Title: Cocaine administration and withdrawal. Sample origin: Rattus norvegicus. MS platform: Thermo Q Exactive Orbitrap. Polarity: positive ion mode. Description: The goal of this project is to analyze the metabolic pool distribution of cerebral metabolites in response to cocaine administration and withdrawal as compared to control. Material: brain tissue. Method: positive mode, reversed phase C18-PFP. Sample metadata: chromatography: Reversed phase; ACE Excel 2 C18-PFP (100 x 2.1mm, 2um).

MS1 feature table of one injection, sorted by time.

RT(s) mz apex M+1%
202 896.0 5.3e4 52
202 791.0 4.3e4 40
202 791.4 3.9e4 44
202 613.4 3.7e4 41
202 315.7 2.9e4 -
202 184.2 1.0e5 -
202 759.7 4.7e4 -
202 292.2 3.8e4 -
203 983.2 2.8e4 -
203 244.1 5.7e4 -
203 996.9 3.4e4 -
203 175.1 3.3e4 -
203 828.8 3.2e4 44
203 176.1 2.9e4 -
203 982.7 2.7e4 -
204 205.0 6.3e4 -
204 377.2 5.2e4 -
204 918.6 4.4e4 37
204 86.5 3.9e4 -
204 854.2 2.9e4 -
204 664.8 2.8e4 -
204 247.1 1.2e5 27
204 263.9 8.2e4 -
204 220.9 5.5e4 -
204 372.2 4.1e4 -
204 923.1 3.0e4 -
204 92.4 2.8e4 -
204 952.2 2.7e4 -
205 469.0 4.7e4 -
205 355.3 3.6e4 -
205 726.4 3.2e4 -
205 644.2 3.0e4 -
205 697.9 7.7e4 -
205 870.3 6.1e4 -
205 208.2 5.8e4 -
206 725.5 7.2e4 -
206 309.9 3.0e4 -
206 638.3 2.8e4 -
206 166.2 9.9e4 -
206 754.6 5.8e4 -
206 691.7 2.9e4 -
206 729.8 2.8e4 -
207 652.3 1.1e5 34
207 449.7 8.5e4 46
207 335.3 7.9e4 28
207 426.3 4.8e4 -
207 783.5 4.6e4 -
207 330.0 4.3e4 -
207 258.2 4.3e4 -
207 271.1 4.0e4 -
207 326.8 3.3e4 -
207 427.2 3.2e4 -
207 666.5 3.2e4 -
207 123.1 3.2e4 -
207 770.7 2.9e4 -
207 396.4 2.8e4 -
207 605.8 8.3e4 -
207 298.0 8.3e4 -
207 313.1 8.0e4 -
207 607.8 6.2e4 55
207 727.0 5.4e4 -
207 424.2 5.1e4 -
207 765.5 4.9e4 -
207 647.4 4.6e4 -
207 436.8 4.3e4 -
207 764.4 4.0e4 -
207 316.0 3.9e4 -
207 296.0 3.7e4 -
207 416.2 3.6e4 -
207 602.0 3.5e4 -
207 655.5 3.5e4 -
207 839.5 3.4e4 -
207 241.1 3.4e4 -
207 747.8 3.1e4 -
207 468.4 3.0e4 -
207 929.1 3.0e4 77
207 566.2 2.9e4 -
207 976.4 2.9e4 -
207 417.2 2.8e4 -
207 671.7 2.6e4 -
208 602.8 1.2e5 -
208 850.5 1.2e5 -
208 448.1 9.4e4 -
208 270.1 8.2e4 -
208 358.9 8.1e4 -
208 136.2 8.0e4 -
208 134.3 7.3e4 -
208 423.2 7.1e4 -
208 415.2 5.3e4 -
208 425.2 4.9e4 -
208 784.8 4.8e4 -
208 818.2 4.7e4 -
208 758.9 4.6e4 -
208 777.3 4.5e4 -
208 311.2 4.2e4 -
208 256.1 4.0e4 -
208 717.6 3.8e4 -
208 774.1 3.8e4 -
208 745.7 3.7e4 -
208 240.1 3.7e4 -
208 796.8 3.4e4 -
208 821.0 3.3e4 -
208 715.5 3.1e4 -
208 297.2 2.8e4 -
208 772.3 2.8e4 -
208 604.8 9.5e4 -
208 312.0 9.1e4 -
208 603.8 8.9e4 -
208 315.0 8.8e4 -
208 179.3 8.5e4 -
208 376.2 8.4e4 -
208 599.9 7.4e4 43
208 447.0 7.3e4 -
208 776.7 6.6e4 -
208 606.9 6.3e4 -
208 684.0 5.9e4 -
208 330.9 5.9e4 -
208 579.1 5.0e4 -
208 919.2 4.9e4 89
208 580.1 4.8e4 -
208 785.5 4.8e4 -
208 807.9 4.6e4 -
208 947.6 4.2e4 -
208 912.9 3.5e4 -
208 299.1 3.4e4 -
208 916.3 3.4e4 -
208 467.7 3.3e4 -
208 331.8 3.2e4 -
208 897.0 3.2e4 -
208 889.7 3.1e4 -
208 537.0 3.0e4 -
208 960.1 2.9e4 -
208 592.0 2.8e4 -
208 320.5 2.8e4 -
208 884.6 9.7e4 42
208 255.1 7.5e4 -
208 593.0 6.7e4 -
208 775.9 4.6e4 -
208 289.1 4.5e4 -
208 614.9 4.2e4 59
208 888.0 3.9e4 -
208 329.3 3.8e4 -
208 704.4 3.2e4 -
208 375.5 2.8e4 -
208 444.1 2.7e4 -
208 832.7 2.7e4 -
209 238.2 6.4e4 -
209 691.1 6.3e4 -
209 445.0 5.1e4 -
209 802.0 3.5e4 -
209 896.2 3.3e4 -
209 669.5 3.1e4 41
209 873.9 3.0e4 -
209 285.2 2.9e4 -
209 735.6 2.9e4 -
209 588.7 7.1e4 -
209 329.7 4.7e4 -
209 215.1 4.1e4 -
209 921.0 4.1e4 -
209 314.1 3.2e4 -
209 774.6 2.9e4 -
209 83.0 2.8e4 -
209 773.0 2.7e4 -
210 214.0 9.0e4 -
210 117.2 5.2e4 -
210 799.4 3.3e4 -
210 812.3 3.3e4 -
210 140.3 2.9e4 -
210 260.1 6.4e4 26
210 924.0 3.1e4 -
211 186.1 1.1e5 -
211 188.0 3.7e4 -
211 300.1 2.9e4 -
211 696.4 9.4e4 37
211 348.8 7.6e4 -
211 391.2 3.4e4 32
211 817.7 3.3e4 -
212 390.3 7.7e4 -
212 218.0 5.9e4 -
212 340.3 4.1e4 30
212 631.2 3.5e4 -
212 776.3 3.0e4 -
212 388.3 3.0e4 -
212 209.0 4.2e4 -
212 94.2 2.9e4 -
212 226.1 2.8e4 -
212 687.5 2.7e4 -
213 824.2 4.7e4 70
213 416.3 4.6e4 -
213 208.1 4.5e4 -
213 224.1 4.4e4 -
213 811.4 4.4e4 -
213 399.3 4.1e4 -
213 970.0 2.7e4 -
213 764.9 1.1e5 17
213 344.2 4.0e4 -
213 762.3 3.4e4 -
213 287.2 3.1e4 -
213 764.4 1.1e5 -
213 343.2 8.3e4 -
